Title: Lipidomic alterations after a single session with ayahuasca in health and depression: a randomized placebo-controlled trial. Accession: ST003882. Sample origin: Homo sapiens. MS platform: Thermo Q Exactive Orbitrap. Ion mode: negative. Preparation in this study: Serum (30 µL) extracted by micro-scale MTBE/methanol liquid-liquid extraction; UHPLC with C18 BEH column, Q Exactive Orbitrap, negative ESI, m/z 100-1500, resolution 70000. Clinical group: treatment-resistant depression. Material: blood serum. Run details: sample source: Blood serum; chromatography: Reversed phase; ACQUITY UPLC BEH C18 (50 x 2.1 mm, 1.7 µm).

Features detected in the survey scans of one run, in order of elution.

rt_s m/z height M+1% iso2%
4 208.9241 3.1e5 - -
4 171.0200 1.0e5 - -
4 219.0072 9.7e4 - -
5 209.0165 1.4e5 - -
5 178.0953 8.9e4 - -
5 688.7118 8.4e4 - -
5 163.0612 1.2e5 - -
6 202.0261 1.1e5 - -
6 235.0457 1.1e5 - -
6 315.1808 1.0e5 - -
6 370.9229 8.7e4 - -
7 125.8999 2.2e5 - -
7 330.8416 1.3e5 70 -
7 455.9110 9.7e4 - -
7 225.1132 9.5e4 - -
7 187.1340 8.8e4 - -
8 116.0798 1.2e5 - -
8 229.1081 1.1e5 - -
8 255.1238 1.1e5 - -
8 317.1239 1.0e5 - -
8 591.1415 1.3e5 - -
8 579.5348 1.2e5 - -
8 486.1356 1.1e5 - -
8 339.3264 1.0e5 - -
8 451.2916 9.9e4 - -
8 185.0454 9.8e4 - -
8 549.0955 8.8e4 - -
8 275.1136 8.8e4 - -
8 303.1084 8.4e4 - -
9 340.9304 3.7e5 - -
9 191.0197 3.6e5 - -
9 174.9373 2.9e5 - -
9 330.8923 2.8e5 - -
9 163.0248 2.6e5 - -
9 563.1109 2.6e5 - -
9 262.9530 1.8e5 - -
9 504.8571 1.8e5 - -
9 225.7959 1.4e5 - -
9 465.4311 1.2e5 - -
9 253.9144 1.0e5 - -
9 207.0510 1.0e5 - -
9 116.9209 9.4e4 - -
10 418.9076 2.3e5 - -
10 216.8537 1.9e5 - -
10 257.1759 1.1e5 - -
10 240.0590 1.0e5 - -
11 216.9091 2.7e5 - -
11 143.0349 1.1e5 - -
11 217.0349 8.7e4 - -
11 117.9287 4.4e5 - -
11 171.8315 3.6e5 - -
11 125.8998 2.6e5 - -
11 174.9469 1.9e5 - -
11 158.9390 1.5e5 - -
11 275.0771 1.2e5 - -
11 229.1442 1.2e5 - -
11 300.9526 1.0e5 - -
11 138.9705 1.0e5 - -
12 428.8373 2.2e5 45 -
12 500.1516 1.4e5 - -
12 412.8402 1.2e5 - -
12 118.9268 1.2e5 - -
12 387.2021 9.8e4 - -
12 199.0068 8.7e4 - -
12 138.8600 8.4e4 - -
13 132.9001 2.2e5 - -
13 311.2954 1.1e5 - -
13 353.8567 1.1e5 - -
13 208.9483 1.1e5 - -
13 214.8325 2.6e5 - -
13 137.8917 2.2e5 - -
13 221.8004 1.9e5 - -
13 114.9362 1.8e5 - -
13 271.2279 1.2e5 - -
13 147.9465 1.0e5 - -
13 294.1789 1.0e5 - -
13 216.8299 9.8e4 - -
14 270.8889 2.3e5 - -
14 176.8949 1.4e5 - -
14 209.0141 1.1e5 - -
14 294.8957 1.0e5 - -
14 532.8881 9.9e4 - -
14 219.0071 9.2e4 - -
14 163.0399 8.3e4 - -
15 413.8235 1.4e5 - -
15 178.0952 9.3e4 - -
15 334.8634 1.1e5 - -
16 467.2864 8.8e4 - -
16 155.1076 8.2e4 - -
17 445.8626 3.1e5 - -
17 410.8171 1.0e5 - -
17 117.0193 9.9e4 - -
18 368.8708 1.3e5 - -
18 250.9352 1.1e5 - -
18 283.1914 1.0e5 - -
18 357.1915 9.1e4 - -
18 168.0301 1.1e5 - -
18 287.1140 1.1e5 - -
18 388.8792 1.1e5 - -
18 484.9133 9.8e4 - -
18 159.1025 9.8e4 - -
18 470.8277 9.7e4 - -
18 288.8922 8.7e4 - -
19 125.9002 2.5e5 - -
19 261.0978 9.1e4 - -
19 241.0718 8.2e4 - -
20 446.8607 1.8e5 - -
20 286.8985 1.5e5 - -
20 172.9647 1.2e5 - -
20 316.8858 1.0e5 - -
20 275.1137 8.0e4 - -
20 301.1292 9.8e4 - -
20 241.0566 7.9e4 - -
21 269.9009 3.8e5 - -
21 510.8094 2.9e5 48 -
21 413.8732 2.9e5 - -
21 502.8333 2.3e5 - -
21 200.1736 1.3e5 - -
21 600.8184 1.2e5 - -
21 405.2855 1.1e5 - -
21 183.0661 8.0e4 - -
22 490.8511 3.9e5 - -
22 426.8527 3.8e5 32 -
22 490.8014 2.0e5 - -
22 492.8481 1.8e5 - -
22 494.8278 1.7e5 - -
22 360.9483 1.5e5 - -
22 415.8704 1.3e5 - -
22 215.0561 9.5e4 - -
22 436.9282 8.1e4 - -
23 358.9514 3.7e5 - -
23 315.9350 1.6e5 - -
23 350.8723 1.5e5 - -
23 214.9139 1.5e5 - -
23 275.9712 1.3e5 - -
23 378.9404 1.2e5 - -
23 143.0348 8.3e4 - -
23 431.9905 8.3e4 - -
23 364.9853 8.2e4 - -
23 406.9360 3.5e5 26 64
23 450.8432 1.9e5 - -
23 276.9684 1.2e5 - -
23 275.8795 1.0e5 - -
23 243.0871 8.8e4 - -
23 768.6880 8.5e4 - -
24 551.7682 2.2e5 - -
24 449.8454 2.0e5 - -
24 432.9877 1.7e5 - -
24 298.9659 1.0e5 - -
24 345.1554 9.4e4 - -
24 767.6888 9.0e4 - -
25 550.8594 1.4e5 - -
25 370.9228 9.3e4 - -
25 237.9502 2.9e5 - -
25 523.8402 1.1e5 - -
26 236.9530 3.8e5 - -
26 598.8207 1.7e5 - -
26 414.8214 9.7e4 - -
27 628.7463 4.4e5 - -
27 376.9439 2.1e5 - -
27 436.8581 1.5e5 - -
27 548.8622 9.7e4 - -
28 630.7438 1.9e5 - -
28 471.8819 1.7e5 44 -
28 568.8278 1.6e5 - -
28 172.9499 1.3e5 - -
28 287.1138 8.8e4 - -
28 227.1289 8.0e4 - -
28 550.7689 4.6e5 - -
28 412.8243 3.8e5 - -
28 552.7663 1.8e5 - -
28 808.6457 9.5e4 - -
28 402.9952 8.9e4 - -
28 574.8031 8.8e4 - -
28 570.8261 8.3e4 - -
28 241.0719 8.2e4 - -
29 688.7132 2.3e5 48 52
29 296.9198 1.2e5 - -
29 297.9171 8.7e4 - -
29 431.2282 8.1e4 - -
30 434.8610 4.9e5 - -
30 547.8627 3.1e5 - -
30 432.8320 3.0e5 - -
30 572.8050 2.5e5 - -
30 394.8632 1.6e5 - -
30 114.9362 1.3e5 - -
30 549.8605 8.1e4 - -
31 356.9765 1.5e5 - -
31 766.6899 1.4e5 - -
31 172.9655 1.3e5 - -
31 625.8394 8.5e4 - -
31 188.8975 3.1e5 - -
31 451.8749 3.0e5 44 -
31 230.9346 2.0e5 - -
31 529.8520 1.3e5 - -
31 394.9033 1.2e5 - -
31 218.9632 1.2e5 - -
31 401.2178 9.1e4 - -
31 141.0223 8.3e4 - -
31 886.6244 7.9e4 - -
32 433.9549 2.0e5 - -
32 357.9740 1.2e5 - -
33 190.8945 2.1e5 - -
33 405.2857 9.3e4 - -
34 375.8938 2.4e5 - -
36 385.9704 1.9e5 - -
36 452.0721 1.4e5 - -
36 278.0005 4.8e5 - -
36 307.9930 3.8e5 - -
36 435.8607 1.7e5 - -
36 458.0100 1.6e5 - -
36 512.8382 1.5e5 45 -
36 390.3121 8.8e4 - -
36 534.8203 8.3e4 - -
37 546.2588 2.5e5 32 -
37 141.0107 1.4e5 - -
37 316.9253 1.4e5 - -
37 489.2474 1.3e5 - -
37 118.0411 7.9e4 - -
39 654.8078 9.7e4 - -
39 474.8537 1.7e5 - -
39 314.9818 8.3e4 - -
40 336.9095 1.4e5 - -
40 376.8913 1.0e5 - -
40 205.9889 8.0e4 - -
40 543.2841 8.0e4 - -
41 130.9921 3.9e5 - -
41 147.9629 1.2e5 - -
41 467.3127 1.2e5 - -
41 302.0103 1.1e5 - -
41 314.8733 9.7e4 - -
41 194.9397 9.2e4 - -
41 297.0080 8.3e4 - -
41 100.9336 8.1e4 - -
41 414.8866 2.5e5 - -
41 141.0609 9.6e4 - -
41 396.8764 8.7e4 - -
42 396.9306 2.4e5 - -
42 148.9701 1.7e5 - -
42 336.9641 1.6e5 - -
42 255.9605 1.3e5 - -
42 276.9429 1.2e5 - -
42 256.9578 9.8e4 - -
42 254.9065 8.0e4 - -
43 125.0431 1.0e5 - -
44 140.9128 2.1e5 - -
44 350.8497 9.6e4 - -
44 255.1237 8.9e4 - -
44 256.9193 4.6e5 - -
44 181.0003 4.2e5 - -
44 230.9966 3.3e5 - -
44 251.9806 2.5e5 - -
44 257.8192 2.4e5 - -
44 255.8222 2.3e5 - -
44 332.8592 2.1e5 - -
44 330.8614 2.1e5 - -
44 175.0247 1.7e5 - -
44 357.0076 1.2e5 - -
44 152.9862 1.1e5 - -
44 387.1657 1.1e5 - -
44 562.9965 1.0e5 - -
44 328.7562 9.0e4 - -
45 216.9092 4.7e5 - -
45 176.9006 4.7e5 - -
45 254.8823 4.6e5 - -
45 136.8630 4.6e5 - -
45 192.9585 4.5e5 - -
45 132.9002 4.5e5 - -
45 132.9543 4.2e5 - -
45 425.0530 4.1e5 27 40
45 165.0053 4.0e5 - -
45 189.0404 3.8e5 - -
45 137.8918 3.8e5 - -
45 140.9864 3.7e5 - -
45 115.0036 3.7e5 - -
45 245.1028 3.6e5 - -
45 243.0873 3.5e5 - -
45 281.9735 3.2e5 - -
45 161.0455 3.0e5 - -
45 215.0923 2.8e5 - -
45 260.8733 2.8e5 - -
45 259.0280 2.7e5 - -
45 231.0872 2.7e5 - -
45 437.1449 2.7e5 - -
45 257.1030 2.6e5 - -
45 199.0068 2.3e5 - -
45 171.8317 2.2e5 - -
45 133.9917 1.9e5 - -
45 188.0064 1.9e5 - -
45 191.0196 1.8e5 - -
45 229.1079 1.8e5 - -
45 350.7764 1.6e5 - -
45 219.0874 1.6e5 - -
45 178.8977 1.6e5 - -
45 107.0499 1.6e5 - -
45 242.0128 1.5e5 - -
45 177.0404 1.5e5 - -
45 199.0611 1.4e5 - -
45 259.0823 1.4e5 - -
45 296.8118 1.4e5 - -
45 242.1032 1.4e5 - -
45 274.8969 1.3e5 - -
45 287.1137 1.3e5 - -
45 434.7484 1.3e5 - -
45 285.2073 1.2e5 - -
45 431.2280 1.2e5 - -
45 219.0509 1.2e5 - -
45 197.0819 1.2e5 - -
45 443.2421 1.2e5 - -
45 315.1807 1.0e5 - -
45 586.6049 1.0e5 - -
45 283.0282 1.0e5 - -
45 259.1552 9.5e4 - -
45 285.1344 8.9e4 - -
45 303.1450 8.1e4 - -
45 183.0159 8.0e4 - -
46 268.8009 4.8e5 - -
46 131.0349 4.2e5 - -
46 152.8837 3.5e5 - -
46 150.8865 3.2e5 - -
46 294.8148 3.1e5 - -
46 292.8180 3.1e5 - -
46 147.0299 2.8e5 - -
46 201.0767 2.7e5 - -
46 212.8773 2.6e5 - -
46 117.0193 2.3e5 - -
46 259.1186 2.2e5 - -
46 242.9968 2.1e5 - -
46 273.0980 2.1e5 - -
46 217.1080 1.9e5 - -
46 159.0298 1.7e5 - -
46 194.9554 1.7e5 - -
46 217.0716 1.6e5 - -
46 385.1499 1.6e5 - -
46 273.1344 1.6e5 - -
46 215.0561 1.6e5 - -
46 289.1294 1.5e5 - -
46 323.0210 1.4e5 - -
46 238.8913 1.4e5 - -
46 229.1443 1.2e5 - -
46 245.0664 1.2e5 - -
46 185.0457 1.0e5 - -
46 266.0935 9.8e4 - -
46 169.0505 9.4e4 - -
46 153.0192 9.0e4 - -
46 182.0458 8.0e4 - -
46 526.6488 7.9e4 - -
46 270.7979 3.3e5 - -
46 367.1584 3.1e5 - -
46 266.8039 2.7e5 - -
46 263.1036 2.6e5 - -
46 143.0348 2.3e5 - -
46 133.0142 2.1e5 - -
46 352.7734 2.0e5 - -
46 258.9161 2.0e5 - -
46 185.0566 1.9e5 - -
46 468.6902 1.8e5 - -
46 182.0319 1.8e5 - -
46 227.0924 1.7e5 - -
46 175.0610 1.6e5 - -
46 301.1291 1.6e5 - -
46 326.7594 1.5e5 - -
46 241.0718 1.2e5 - -
46 378.7873 1.1e5 - -
46 345.1551 9.7e4 - -
46 261.1343 8.9e4 - -
46 233.1026 8.7e4 - -
46 357.1915 8.3e4 - -
47 315.1449 3.7e5 - -
47 171.0663 3.5e5 - -
47 412.8739 3.0e5 - -
47 369.1739 2.5e5 - -
47 269.9009 2.3e5 - -
47 344.8703 2.3e5 - -
47 445.2078 1.8e5 - -
47 351.1212 1.8e5 - -
47 258.9037 1.7e5 - -
47 267.1237 1.6e5 - -
47 230.9164 1.6e5 - -
47 575.2701 1.4e5 - -
47 181.0506 1.3e5 - -
47 198.9755 1.2e5 - -
47 373.1865 1.1e5 - -
47 261.0979 9.2e4 - -
48 469.8849 4.6e5 - -
48 373.8972 4.5e5 - -
48 141.0110 4.4e5 - -
48 430.8352 4.3e5 - -
48 380.0326 4.2e5 - -
48 508.8122 3.3e5 - -
48 393.9042 2.6e5 - -
48 430.9907 2.6e5 - -
48 406.9357 2.2e5 - -
48 519.2399 2.0e5 - -
48 290.8834 1.8e5 - -
48 350.8498 1.7e5 - -
48 223.9845 1.3e5 - -
48 227.1288 1.1e5 - -
48 521.2364 1.1e5 - -
48 372.8861 9.2e4 - -
